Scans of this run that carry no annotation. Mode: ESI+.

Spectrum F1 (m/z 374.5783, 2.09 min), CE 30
mz,intensity
116.0075,63
123.0803,95
123.1171,100
178.1450,66

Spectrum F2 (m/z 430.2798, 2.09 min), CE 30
mz,intensity
75.8890,79
123.0801,91
134.8321,100
158.1370,92
192.8992,99
347.8415,86

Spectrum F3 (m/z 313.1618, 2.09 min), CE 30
mz,intensity
50.9109,65
50.9487,62
61.0682,71
107.1146,61
125.0955,72
145.8565,71
181.0841,97
313.1641,100

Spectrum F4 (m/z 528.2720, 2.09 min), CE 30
mz,intensity
74.1462,63
74.3406,58
88.1119,70
89.0597,100
100.7963,60
102.4702,59
446.1419,63

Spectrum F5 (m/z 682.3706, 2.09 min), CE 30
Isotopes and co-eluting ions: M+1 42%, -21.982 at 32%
mz,intensity
86.0962,4
184.0732,100

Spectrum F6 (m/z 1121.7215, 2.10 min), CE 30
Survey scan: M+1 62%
mz,intensity
166.1594,39
216.1231,23
226.0399,12
298.2016,41
323.1132,12
347.2303,11
379.7607,12
394.0117,12
423.3235,23
581.3779,15
641.7446,13
706.5024,17
1121.7230,100

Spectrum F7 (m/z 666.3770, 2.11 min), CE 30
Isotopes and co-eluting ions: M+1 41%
mz,intensity
184.0732,100

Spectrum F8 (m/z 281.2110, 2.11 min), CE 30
mz,intensity
57.0699,6
104.9924,6
149.0231,65
150.0265,90
151.0282,100

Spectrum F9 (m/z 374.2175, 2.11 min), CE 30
mz,intensity
53.2092,81
59.1869,85
97.2930,89
107.9664,80
115.7259,100

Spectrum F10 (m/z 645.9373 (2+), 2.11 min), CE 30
mz,intensity
140.1427,17
184.0733,57
184.1694,15
202.1084,17
285.1828,9
334.7326,10
341.2428,23
377.4589,9
476.3159,25
495.3413,17
595.8928,10
645.9355,100
868.5536,17

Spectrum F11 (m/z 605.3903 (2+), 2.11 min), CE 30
mz,intensity
184.0547,16
184.0741,53
212.7793,13
216.1245,42
239.6130,13
289.1173,14
397.7789,22
498.3268,19
498.8271,17
567.3625,23
605.3904,100
629.3993,20
912.5728,20
1026.6234,16
1027.6080,16
1038.6769,15
1154.5668,14

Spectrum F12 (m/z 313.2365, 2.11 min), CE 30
mz,intensity
95.0858,26
181.0836,38
313.2346,100

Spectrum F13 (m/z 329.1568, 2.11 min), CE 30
mz,intensity
68.5182,76
111.8124,82
123.0801,100
202.6424,78
329.1552,82

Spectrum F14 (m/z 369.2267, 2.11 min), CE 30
mz,intensity
51.2967,84
56.7649,100
61.8074,95
101.6136,81
119.1898,75

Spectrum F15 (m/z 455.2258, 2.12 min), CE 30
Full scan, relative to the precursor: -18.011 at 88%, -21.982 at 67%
mz,intensity
56.8873,85
59.0604,100
70.5074,93
265.0796,94
269.9047,93

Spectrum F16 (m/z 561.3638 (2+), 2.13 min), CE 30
mz,intensity
137.3026,40
216.1233,78
296.0085,43
298.2013,53
302.5275,47
561.3652,100

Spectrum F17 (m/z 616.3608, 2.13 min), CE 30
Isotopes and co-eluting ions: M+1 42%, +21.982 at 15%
mz,intensity
85.9902,4
184.0731,100

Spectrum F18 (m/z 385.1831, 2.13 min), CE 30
mz,intensity
51.5400,57
53.3544,63
65.5051,53
69.8554,61
97.0649,83
109.0645,100
115.3299,77
123.0419,98
139.7646,58
216.3821,65

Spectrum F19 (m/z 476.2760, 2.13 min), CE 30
mz,intensity
73.9506,35
80.0579,46
212.2273,40
334.8491,35
335.2585,100
364.1786,44

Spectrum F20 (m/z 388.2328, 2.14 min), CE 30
mz,intensity
53.5874,82
64.9550,78
86.2692,77
135.0806,100
138.6114,79
153.2429,73
216.3027,85

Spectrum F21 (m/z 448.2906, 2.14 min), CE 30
mz,intensity
74.8358,81
83.4617,67
150.5816,73
190.5164,79
242.2872,75
377.4030,100

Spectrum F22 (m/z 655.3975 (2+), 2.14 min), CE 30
mz,intensity
184.0734,100
202.1091,13
216.1234,36
248.3656,13
279.0541,20
377.1296,36
388.2680,13
504.8084,15
508.5912,12
586.2333,13
655.4039,75

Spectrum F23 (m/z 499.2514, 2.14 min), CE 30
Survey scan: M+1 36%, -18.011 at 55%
mz,intensity
101.3119,59
123.0417,100
152.4416,66
195.4198,71

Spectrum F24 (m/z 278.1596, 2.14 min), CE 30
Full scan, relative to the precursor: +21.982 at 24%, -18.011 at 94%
mz,intensity
149.0233,100

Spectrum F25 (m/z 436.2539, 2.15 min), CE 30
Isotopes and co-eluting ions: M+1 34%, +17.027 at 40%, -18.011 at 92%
mz,intensity
87.9060,70
96.8639,70
99.0441,100
205.7989,69
270.8977,70

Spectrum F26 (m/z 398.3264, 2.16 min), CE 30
mz,intensity
57.0698,100
59.9748,41
95.0853,44
101.0960,86
199.0729,80
285.9694,50

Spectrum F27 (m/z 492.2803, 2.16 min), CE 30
mz,intensity
112.4781,24
118.8231,29
183.9247,33
189.4357,24
363.1726,100
489.1694,28

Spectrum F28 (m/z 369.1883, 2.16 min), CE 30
mz,intensity
65.7383,59
66.0180,52
101.8506,58
369.1938,100

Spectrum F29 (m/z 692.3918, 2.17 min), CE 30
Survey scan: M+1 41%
mz,intensity
184.0731,100

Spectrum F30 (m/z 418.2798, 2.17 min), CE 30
mz,intensity
70.0891,100
88.0925,74
140.1046,79
185.1978,73
343.8180,93

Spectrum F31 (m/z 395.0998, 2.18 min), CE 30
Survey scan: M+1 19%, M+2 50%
mz,intensity
105.0334,73
149.0235,38
189.0045,14
216.0834,12
238.9841,68
241.1317,14
253.0362,13
256.9950,100
257.9971,14
264.9657,22
282.9745,89
395.1024,32

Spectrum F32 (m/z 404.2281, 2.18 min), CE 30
mz,intensity
66.9953,98
131.3416,100

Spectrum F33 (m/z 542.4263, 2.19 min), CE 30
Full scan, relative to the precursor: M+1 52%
mz,intensity
71.0851,46
85.1012,82
89.0598,100
133.0859,77
181.1573,37
184.0742,52
261.9775,43

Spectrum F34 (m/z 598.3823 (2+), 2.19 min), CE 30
mz,intensity
129.1942,27
184.0743,43
192.6998,27
246.1334,46
279.7690,30
326.2281,30
375.7674,44
598.3805,100

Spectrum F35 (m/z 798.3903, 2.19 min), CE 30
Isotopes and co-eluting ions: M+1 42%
mz,intensity
153.0922,19
184.0735,100
225.1126,68
386.0460,19

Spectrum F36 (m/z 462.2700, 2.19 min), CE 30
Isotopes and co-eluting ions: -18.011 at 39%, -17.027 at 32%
mz,intensity
66.5601,100
402.6416,84
429.9575,94

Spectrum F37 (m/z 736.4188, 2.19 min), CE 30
mz,intensity
184.0730,100
429.1123,4
453.0289,5
593.6379,5
722.4100,6

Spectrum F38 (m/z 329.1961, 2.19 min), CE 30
mz,intensity
68.9486,99
86.9960,79
181.0839,83
293.8600,100
296.3156,80
315.8149,92

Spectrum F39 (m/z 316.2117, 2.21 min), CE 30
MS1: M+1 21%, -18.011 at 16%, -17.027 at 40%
mz,intensity
97.0654,67
102.0914,78
111.0447,48
123.1173,50
125.0585,48
216.1233,100

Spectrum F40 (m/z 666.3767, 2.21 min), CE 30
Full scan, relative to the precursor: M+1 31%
mz,intensity
184.0732,100

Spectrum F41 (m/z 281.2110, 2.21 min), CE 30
mz,intensity
57.0699,5
149.0232,64
150.0266,90
151.0282,100

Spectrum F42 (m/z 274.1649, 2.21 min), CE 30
mz,intensity
113.0593,92
120.1242,56
221.1174,100
239.1273,73

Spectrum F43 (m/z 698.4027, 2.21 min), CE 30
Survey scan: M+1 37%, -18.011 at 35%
mz,intensity
184.0522,6
184.0730,100

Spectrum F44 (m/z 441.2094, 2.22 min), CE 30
mz,intensity
60.8489,72
89.0602,100
152.6732,71
180.2352,71
186.9777,71
192.9512,72
221.3175,77
223.7336,84
315.5758,65

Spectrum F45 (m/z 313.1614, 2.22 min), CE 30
mz,intensity
83.1276,61
129.2576,63
169.4004,74
181.0852,90
313.1647,100

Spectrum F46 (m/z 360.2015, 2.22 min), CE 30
mz,intensity
83.9056,84
99.0438,95
144.1710,84
249.0255,79
283.7954,85
342.2149,100

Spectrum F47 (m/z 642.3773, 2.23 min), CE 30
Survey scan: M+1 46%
mz,intensity
184.0732,100

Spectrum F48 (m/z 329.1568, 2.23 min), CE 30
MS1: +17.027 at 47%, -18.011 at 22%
mz,intensity
127.9947,58
230.9155,54
255.1208,89
317.9091,53
329.1592,100

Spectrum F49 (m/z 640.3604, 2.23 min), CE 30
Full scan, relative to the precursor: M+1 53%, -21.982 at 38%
mz,intensity
184.0733,100

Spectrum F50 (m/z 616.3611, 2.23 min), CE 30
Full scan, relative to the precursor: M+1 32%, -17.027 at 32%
mz,intensity
137.8195,6
184.0732,100
248.8378,5
372.3261,5

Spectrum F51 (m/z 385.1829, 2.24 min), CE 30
mz,intensity
50.1465,56
58.7002,59
97.0647,100
307.4091,55
376.3013,59

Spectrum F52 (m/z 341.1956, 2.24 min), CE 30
mz,intensity
97.0647,100
226.1794,97

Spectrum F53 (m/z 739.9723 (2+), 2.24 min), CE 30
mz,intensity
184.0735,92
184.1701,21
272.9765,10
385.2723,11
471.8897,10
548.3373,10
589.3847,24
739.9724,100
1124.9081,13
1132.0782,12
1295.7872,15
1296.7422,16
1375.8782,12

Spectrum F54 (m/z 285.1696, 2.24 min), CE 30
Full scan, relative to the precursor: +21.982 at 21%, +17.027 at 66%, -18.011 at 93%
mz,intensity
75.8954,89
92.9841,85
93.9170,100
95.0037,80
99.0437,87
124.8467,84
129.8953,86
130.9967,83
149.1484,81
155.0697,80
170.8916,88
179.8103,84
206.9202,94
254.9898,81
264.9294,85
265.7083,82
273.0031,81
285.1672,80

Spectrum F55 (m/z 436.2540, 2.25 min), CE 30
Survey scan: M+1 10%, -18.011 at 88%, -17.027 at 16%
mz,intensity
56.1178,100
60.2169,84
75.6370,79
78.7301,83
94.3590,77
130.7208,84
152.7156,81

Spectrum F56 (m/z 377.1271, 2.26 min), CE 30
mz,intensity
59.0605,65
88.1122,34
99.0439,39
109.1008,42
279.0549,100
353.3429,50

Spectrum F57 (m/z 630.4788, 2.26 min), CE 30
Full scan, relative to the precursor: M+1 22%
mz,intensity
85.1007,11
89.0596,19
133.0863,13
184.0731,100

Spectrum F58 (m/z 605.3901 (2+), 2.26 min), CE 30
mz,intensity
184.0733,97
184.1692,20
216.1222,23
260.1486,27
413.7574,20
605.3969,100
768.4893,17

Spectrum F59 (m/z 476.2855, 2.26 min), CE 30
mz,intensity
52.4511,96
57.3587,93
109.1013,97
165.7801,100
299.7935,98
402.0469,96

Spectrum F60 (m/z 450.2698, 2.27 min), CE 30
mz,intensity
63.9753,39
88.1119,100
97.0649,57
113.0594,41

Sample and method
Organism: Caenorhabditis elegans
MS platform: Thermo Orbitrap ID-X Tribrid
Method: positive mode lipidomics, C18
Time: day 1 adult
Genotype: osm-8(dr170) mutant
Medium: NGM plates with OP50, 51 mM NaCl
Material: whole worms (day 1 adults)
This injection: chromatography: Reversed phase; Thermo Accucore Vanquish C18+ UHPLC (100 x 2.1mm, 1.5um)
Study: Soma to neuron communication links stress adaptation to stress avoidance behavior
